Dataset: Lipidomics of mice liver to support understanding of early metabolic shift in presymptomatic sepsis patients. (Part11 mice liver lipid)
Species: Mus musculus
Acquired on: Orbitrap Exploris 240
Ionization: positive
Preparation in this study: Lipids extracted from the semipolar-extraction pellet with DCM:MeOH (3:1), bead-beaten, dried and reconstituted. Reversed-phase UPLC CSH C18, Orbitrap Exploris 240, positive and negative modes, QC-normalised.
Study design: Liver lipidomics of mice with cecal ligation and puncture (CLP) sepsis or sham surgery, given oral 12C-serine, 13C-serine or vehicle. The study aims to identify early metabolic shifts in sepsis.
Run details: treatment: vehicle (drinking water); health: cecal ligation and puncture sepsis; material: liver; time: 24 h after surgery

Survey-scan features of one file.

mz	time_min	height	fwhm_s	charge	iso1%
543.193	3.13	1.6e5	5	-	-
284.295	3.13	1.6e5	4	-	-
453.254	3.13	1.6e5	5	-	-
370.368	3.13	1.6e5	3	-	-
763.565	3.14	1.8e6	5	1	52
359.316	3.14	1.5e6	4	1	21
746.595	3.14	1.4e6	5	-	-
741.582	3.14	1.3e6	4	1	47
769.575	3.14	1.2e6	4	1	55
341.305	3.14	1.2e6	4	1	23
397.272	3.14	7.6e5	3	1	26
557.443	3.14	7.6e5	3	2	62
853.539	3.14	6.6e5	4	1	47
770.535	3.14	4.5e5	4	1	51
825.534	3.14	4.5e5	3	1	46
427.291	3.14	4.5e5	5	1	36
785.599	3.14	4.5e5	4	1	54
818.566	3.14	4.0e5	4	1	49
768.579	3.14	3.5e5	3	-	-
737.100	3.14	3.4e5	3	-	-
768.652	3.14	3.2e5	4	-	-
236.168	3.14	3.1e5	5	-	-
785.548	3.14	2.9e5	4	1	47
501.227	3.14	2.8e5	6	-	-
331.248	3.14	2.7e5	5	-	-
376.342	3.14	2.6e5	4	-	-
654.332	3.14	2.3e5	4	1	36
931.534	3.14	2.3e5	4	1	52
304.300	3.14	2.1e5	44	-	-
203.086	3.14	2.1e5	5	-	-
629.440	3.14	1.9e5	5	1	49
638.463	3.14	1.8e5	5	1	34
838.560	3.14	1.8e5	5	1	70
461.241	3.14	1.6e5	3	-	-
780.517	3.15	5.7e5	4	1	41
429.279	3.15	4.2e5	6	1	27
527.220	3.15	3.9e5	6	1	28
408.323	3.15	3.4e5	3	-	-
848.516	3.15	2.7e5	7	1	56
847.515	3.15	2.3e5	5	-	-
875.520	3.15	1.9e5	5	1	81
870.553	3.15	1.8e5	6	-	-
805.568	3.15	1.8e5	3	-	-
760.647	3.15	1.7e5	4	-	-
804.490	3.15	1.7e5	40	-	-
857.496	3.15	1.6e5	4	-	-
770.668	3.16	1.9e6	6	1	46
769.672	3.16	4.9e5	6	-	-
429.298	3.16	4.2e5	4	1	27
814.559	3.16	1.6e5	11	1	43
798.699	3.17	1.7e6	6	1	49
424.342	3.17	1.2e6	3	1	26
784.685	3.17	4.9e5	6	1	52
797.702	3.17	4.0e5	6	-	-
579.245	3.17	2.3e5	6	-	-
480.405	3.18	1.8e6	3	1	33
614.143	3.18	1.6e6	5	1	57
452.374	3.18	1.0e6	3	1	34
466.390	3.18	3.7e5	3	1	24
642.174	3.18	1.8e5	3	1	62
589.446	3.18	1.6e5	5	1	39
694.562	3.18	1.6e5	7	1	44
772.464	3.19	1.7e5	5	1	53
594.159	3.20	2.0e5	5	1	56
429.089	3.21	5.2e5	3	-	-
482.530	3.21	4.3e5	3	1	24
505.178	3.21	3.6e5	3	1	37
564.251	3.21	1.6e5	5	1	55
550.236	3.22	1.2e6	3	1	49
658.203	3.22	2.7e5	3	-	-
430.089	3.22	2.6e5	3	-	-
391.284	3.24	2.4e5	4	-	-
413.266	3.24	2.0e5	4	-	-
484.384	3.24	1.7e5	44	1	28
436.342	3.24	1.7e5	4	-	-
220.935	3.24	1.6e5	31	-	-
582.207	3.25	1.3e6	4	1	53
559.132	3.25	6.3e5	4	1	50
575.105	3.25	5.8e5	3	1	48
596.223	3.25	5.3e5	4	1	58
447.099	3.25	4.8e5	3	1	33
570.458	3.25	2.0e5	40	-	-
464.374	3.25	1.7e5	4	-	-
537.148	3.25	1.7e5	6	-	-
519.139	3.26	1.5e6	4	1	51
503.108	3.26	5.2e5	5	1	46
572.437	3.26	1.6e5	29	-	-
524.130	3.27	3.0e5	4	1	55
778.210	3.27	2.9e5	3	1	55
507.103	3.27	2.3e5	3	1	41
656.226	3.28	6.8e5	3	1	59
611.167	3.28	4.6e5	3	1	63
521.118	3.28	4.0e5	4	1	51
568.192	3.28	3.3e5	3	1	59
633.150	3.28	1.9e5	4	1	46
282.905	3.30	2.7e5	31	-	-
259.190	3.31	1.3e6	3	1	15
430.389	3.31	1.1e6	4	1	27
409.272	3.31	9.7e5	4	1	24
241.180	3.31	3.2e5	3	-	-
388.342	3.31	2.3e5	3	-	-
452.446	3.38	2.6e5	3	1	36
340.285	3.40	1.9e5	3	2	44
297.082	3.41	5.1e5	5	-	-
355.070	3.41	3.1e5	5	1	29
506.209	3.41	2.5e5	3	1	42
656.226	3.42	8.3e5	4	1	57
299.062	3.42	2.4e5	5	-	-
593.158	3.44	4.9e5	4	1	53
431.068	3.44	4.2e5	3	1	39
360.363	3.44	4.1e5	45	-	-
521.118	3.44	4.1e5	3	1	50
633.149	3.44	2.5e5	3	1	63
649.124	3.44	2.1e5	3	1	53
684.257	3.44	1.9e5	4	1	62
538.145	3.45	9.0e5	3	1	53
490.426	3.45	2.9e5	7	1	32
631.174	3.45	1.9e5	3	-	-
632.168	3.45	1.8e5	3	-	-
658.203	3.46	3.6e5	3	1	60
616.412	3.48	2.2e5	3	1	36
904.627	3.53	1.7e5	4	1	65
546.407	3.54	7.1e5	4	1	40
473.318	3.54	5.0e5	3	1	26
368.425	3.54	3.8e5	6	1	28
547.436	3.54	2.5e5	3	1	31
518.376	3.54	1.9e5	5	-	-
620.525	3.55	2.4e5	3	1	40
566.176	3.56	1.7e6	3	1	44
580.192	3.56	3.5e5	3	1	38
503.107	3.56	1.7e5	4	1	42
299.062	3.57	5.2e5	5	-	-
584.451	3.57	2.1e5	4	1	42
640.479	3.59	3.8e5	9	1	37
478.178	3.60	4.2e5	4	1	46
355.070	3.60	3.6e5	4	1	28
723.588	3.63	1.9e6	4	1	45
362.298	3.63	1.1e6	4	2	52
484.436	3.63	3.9e5	5	1	34
510.452	3.64	2.8e5	5	1	35
562.402	3.64	2.7e5	3	1	43
489.313	3.64	1.8e5	3	1	35
839.563	3.66	3.6e5	5	1	32
504.360	3.67	1.9e6	4	1	29
459.302	3.67	1.4e6	4	1	30
476.329	3.67	1.4e6	4	1	32
518.376	3.67	5.6e5	4	1	36
407.316	3.67	3.4e5	3	-	-
480.406	3.67	2.3e5	3	1	30
497.258	3.67	1.8e5	3	-	-
481.284	3.68	3.3e5	3	-	-
288.922	3.68	2.8e5	32	-	-
560.423	3.68	1.6e5	3	-	-
429.089	3.72	1.9e6	4	1	39
867.517	3.72	1.4e6	3	-	-
299.062	3.72	1.3e6	4	-	-
227.451	3.72	9.3e5	4	-	-
463.130	3.74	2.0e6	4	1	35
355.070	3.74	2.0e6	4	1	39
729.225	3.74	1.9e6	4	-	-
790.559	3.74	1.7e6	9	-	-
225.043	3.74	1.2e6	4	-	-
838.559	3.74	9.9e5	9	-	-
359.028	3.74	9.4e5	5	-	-
645.434	3.74	5.4e5	10	-	-
388.394	3.75	1.2e6	61	-	-
519.139	3.75	8.1e5	5	-	-
743.240	3.75	6.4e5	5	-	-
389.397	3.75	6.3e5	6	-	-
633.151	3.76	1.1e6	5	1	39
656.226	3.77	1.8e6	5	1	58
631.193	3.78	3.2e5	3	-	-
554.176	3.78	2.4e5	34	-	-
640.478	3.79	5.9e5	6	1	46
720.537	3.79	1.9e5	2	-	-
791.562	3.80	5.1e5	4	1	31
816.573	3.80	2.3e5	6	-	-
544.391	3.80	2.1e5	5	-	-
258.098	3.80	1.7e5	47	-	-
643.485	3.80	1.7e5	9	-	-
484.384	3.80	1.6e5	28	-	-
696.541	3.81	4.5e5	6	-	-
684.504	3.81	1.8e5	7	1	37
669.513	3.81	1.7e5	5	-	-
354.410	3.82	4.1e5	4	-	-
499.334	3.82	3.6e5	6	1	31
796.512	3.82	2.1e5	4	1	40
656.471	3.82	1.7e5	7	-	-
220.935	3.83	1.6e5	54	-	-
814.559	3.84	3.7e5	5	1	46
573.451	3.84	1.6e5	5	1	38
839.563	3.86	2.4e5	7	-	-
774.564	3.87	2.2e5	6	-	-
340.394	3.90	8.9e5	4	1	25
360.324	3.90	1.6e5	5	-	-
338.342	3.91	1.5e6	4	1	25
860.544	3.91	3.1e5	5	1	60
624.520	3.92	1.5e6	4	1	39
596.489	3.92	7.4e5	3	1	35
407.316	3.92	5.9e5	4	1	28
573.412	3.92	3.7e5	4	1	34
610.505	3.92	3.3e5	3	1	36
568.458	3.92	3.0e5	4	1	45
551.431	3.92	2.0e5	3	1	31
688.161	3.93	1.4e6	5	1	67
666.495	3.93	1.9e5	12	1	53
638.463	3.94	2.8e5	7	1	47
643.420	3.94	1.9e5	8	1	47
371.240	4.00	2.2e5	7	1	21
838.557	4.01	5.0e5	7	1	47
822.147	4.01	2.7e5	5	1	71
513.349	4.01	2.6e5	5	1	39
732.222	4.02	5.9e5	4	1	71
586.439	4.02	3.8e5	4	-	-
669.154	4.02	2.0e5	4	1	62
760.256	4.02	1.9e5	4	-	-
558.405	4.02	1.7e5	3	-	-
709.148	4.02	1.6e5	4	1	55
836.544	4.03	1.5e6	5	1	51
819.518	4.03	2.5e5	5	1	49
682.488	4.03	2.2e5	5	1	54
710.521	4.03	2.1e5	5	1	47
654.458	4.03	1.8e5	5	1	42
841.499	4.04	2.4e5	5	1	51
852.230	4.08	2.0e5	5	1	79
606.476	4.09	3.3e5	5	1	35
814.559	4.09	1.8e5	8	1	47
667.177	4.10	1.9e6	4	1	59
595.137	4.10	5.0e5	4	1	61
312.326	4.10	3.3e5	4	1	25
505.087	4.10	1.8e5	5	1	39
568.457	4.11	9.8e5	4	1	31
730.245	4.11	8.1e5	5	1	68
624.520	4.11	7.5e5	4	1	36
707.169	4.11	1.7e5	4	1	61
723.143	4.11	1.7e5	5	-	-
778.916	4.12	1.9e5	5	-	-
624.255	4.13	1.7e6	5	1	58
638.271	4.13	2.7e5	5	1	58
299.062	4.13	2.1e5	6	-	-
368.425	4.14	2.4e5	56	1	30
503.107	4.14	2.3e5	4	1	46
503.887	4.15	1.4e6	5	2	70
798.263	4.15	2.1e5	12	-	-
1006.768	4.16	3.1e5	4	1	61
822.147	4.16	2.1e5	5	-	-
656.226	4.16	1.9e5	7	-	-
740.222	4.16	1.9e5	25	-	-
336.260	4.16	1.7e5	4	3	58
824.146	4.16	1.6e5	4	1	64
823.148	4.18	1.8e5	4	-	-
642.210	4.19	3.8e5	4	1	58
730.245	4.24	3.8e5	5	1	70
758.276	4.24	1.7e5	4	-	-
685.186	4.24	1.7e5	4	-	-
838.559	4.26	3.0e5	9	1	47
802.538	4.26	2.3e5	4	1	49
726.531	4.33	4.8e5	4	1	48
670.468	4.33	3.9e5	4	1	51
822.565	4.33	2.6e5	8	1	56
666.495	4.33	2.3e5	15	-	-
698.497	4.33	2.2e5	4	1	55
822.147	4.35	3.2e5	5	1	71
818.241	4.35	2.1e5	7	1	69
790.212	4.38	1.4e6	7	1	79
804.227	4.38	4.1e5	7	1	71
783.110	4.38	3.8e5	7	1	69
727.143	4.38	1.8e5	7	1	69
814.558	4.39	1.5e5	10	-	-
503.887	4.40	4.6e5	5	2	61
667.176	4.40	3.9e5	5	1	53
778.539	4.40	1.9e5	5	1	47
730.245	4.41	3.3e5	7	1	61
788.543	4.41	2.8e5	5	1	36
580.228	4.43	4.7e5	4	1	47
355.070	4.43	1.7e5	12	1	34
371.101	4.44	1.3e6	5	1	31
445.120	4.44	5.7e5	7	1	41
972.162	4.44	1.6e5	5	1	75
620.492	4.47	2.7e5	5	1	33
843.600	4.49	6.9e5	5	1	61
422.399	4.49	5.5e5	5	1	33
857.615	4.49	4.8e5	5	1	60
806.507	4.49	1.7e5	5	1	59
842.579	4.49	1.7e5	5	-	-
557.457	4.51	3.8e5	5	1	36
852.554	4.52	4.7e5	5	1	48
376.313	4.53	9.9e5	5	2	49
751.619	4.53	9.4e5	5	1	44
595.137	4.54	1.2e6	4	1	50
640.195	4.54	7.6e5	5	1	54
823.605	4.54	2.6e5	5	1	61
299.062	4.55	2.5e5	5	1	22
778.539	4.57	2.0e5	6	1	51
658.439	4.57	1.9e5	4	1	41
554.442	4.58	1.5e6	5	1	38
802.537	4.58	1.7e5	7	-	-
636.448	4.61	2.1e5	6	1	40
866.590	4.63	2.2e5	6	1	60
666.495	4.67	2.7e5	13	-	-
643.419	4.67	2.3e5	11	-	-
638.463	4.68	2.8e5	13	1	35
580.229	4.69	5.0e5	4	-	-
803.244	4.73	1.6e6	6	-	-
790.248	4.73	1.5e6	5	1	67
225.043	4.73	6.6e5	7	-	-
445.120	4.74	1.9e6	5	-	-
778.325	4.74	1.7e6	5	-	-
355.070	4.74	1.5e6	5	-	-
778.156	4.74	1.4e6	5	-	-
268.978	4.74	5.7e5	5	-	-
389.112	4.74	5.1e5	6	-	-
299.062	4.75	1.6e6	4	-	-
359.028	4.75	1.0e6	4	-	-
285.010	4.75	7.8e5	5	-	-
227.450	4.75	6.7e5	5	-	-
223.064	4.75	6.6e5	6	-	-
297.082	4.75	6.4e5	6	-	-
817.261	4.76	6.8e5	6	-	-
698.498	4.77	1.0e6	5	1	57
712.514	4.78	4.4e5	2	-	-
694.524	4.78	3.9e5	3	-	-
704.213	4.78	3.3e5	11	-	-
778.538	4.79	8.9e5	5	-	-
653.441	4.79	4.2e5	3	-	-
288.922	4.79	2.8e5	52	-	-
612.162	4.80	2.1e5	14	-	-
596.223	4.80	1.6e5	35	-	-
554.197	4.81	4.7e5	5	1	38
338.342	4.81	2.2e5	23	-	-
838.559	4.82	1.5e6	6	1	45
802.538	4.82	2.5e5	5	1	38
552.197	4.83	1.5e6	5	-	-
818.590	4.83	4.0e5	11	1	53
830.560	4.83	2.1e5	8	-	-
821.534	4.83	1.9e5	5	-	-
843.515	4.83	1.8e5	5	1	50
751.620	4.85	9.5e5	5	1	50
376.313	4.85	5.4e5	5	2	47
608.463	4.87	2.0e5	6	-	-
745.154	4.90	4.9e5	5	1	69
783.110	4.90	4.3e5	5	1	80
842.590	4.90	2.2e5	6	1	58
818.238	4.90	2.0e5	4	1	74
555.441	4.90	1.6e5	7	-	-
790.211	4.91	1.5e6	5	1	73
804.225	4.91	3.7e5	5	1	71
556.442	4.91	1.9e5	57	1	25
696.483	4.93	2.1e5	4	1	45
752.546	4.93	2.0e5	5	1	47
836.198	4.95	4.7e5	6	1	74
606.473	4.95	3.3e5	6	1	42
634.505	4.95	1.8e5	7	1	48
430.653	4.95	1.6e5	6	-	-
645.476	4.96	3.0e5	7	2	88
662.535	4.97	4.6e5	7	1	44
754.538	4.99	1.7e6	14	1	48
519.139	4.99	3.5e5	5	1	47
716.522	4.99	2.9e5	7	1	48
503.108	5.00	1.6e5	5	1	44
786.507	5.02	6.0e5	5	1	56
826.535	5.06	1.9e5	8	1	60
675.544	5.07	1.8e5	6	1	43
429.373	5.08	6.8e5	5	1	43
469.365	5.08	5.4e5	5	1	50
448.391	5.08	2.4e5	5	1	46
772.549	5.09	2.4e5	6	1	48
590.481	5.10	1.9e5	5	1	35
535.170	5.14	2.0e5	5	1	57
552.197	5.14	1.6e5	6	1	55
788.543	5.17	7.0e5	6	1	46
900.559	5.17	4.6e5	6	1	60
926.249	5.19	1.6e5	6	1	90
627.424	5.21	3.1e5	7	1	41
587.431	5.21	1.7e5	9	1	37
678.532	5.22	5.5e5	8	1	44
670.156	5.23	2.2e5	6	-	-
671.154	5.23	1.7e5	5	1	61
686.182	5.24	8.9e5	5	1	67
802.535	5.24	6.1e5	7	1	47
669.156	5.24	3.0e5	5	-	-
864.507	5.24	2.1e5	6	1	38
714.214	5.24	1.6e5	6	-	-
650.501	5.25	2.5e5	10	-	-
622.468	5.26	2.3e5	8	1	32
804.226	5.28	1.1e6	6	1	81
783.109	5.28	8.6e5	5	1	76
767.135	5.28	7.5e5	5	1	66
818.241	5.28	5.6e5	5	1	64
645.475	5.28	1.7e5	6	2	106
701.559	5.29	4.9e5	7	1	39
766.538	5.29	3.1e5	6	1	44
634.506	5.30	1.7e5	6	1	36
745.153	5.30	1.6e5	5	-	-
462.147	5.31	6.0e5	7	1	37
445.120	5.31	3.6e5	13	1	43
830.494	5.32	4.6e5	6	1	57
790.558	5.32	3.7e5	6	1	52
846.460	5.32	2.9e5	7	1	45
612.200	5.32	2.1e5	7	-	-
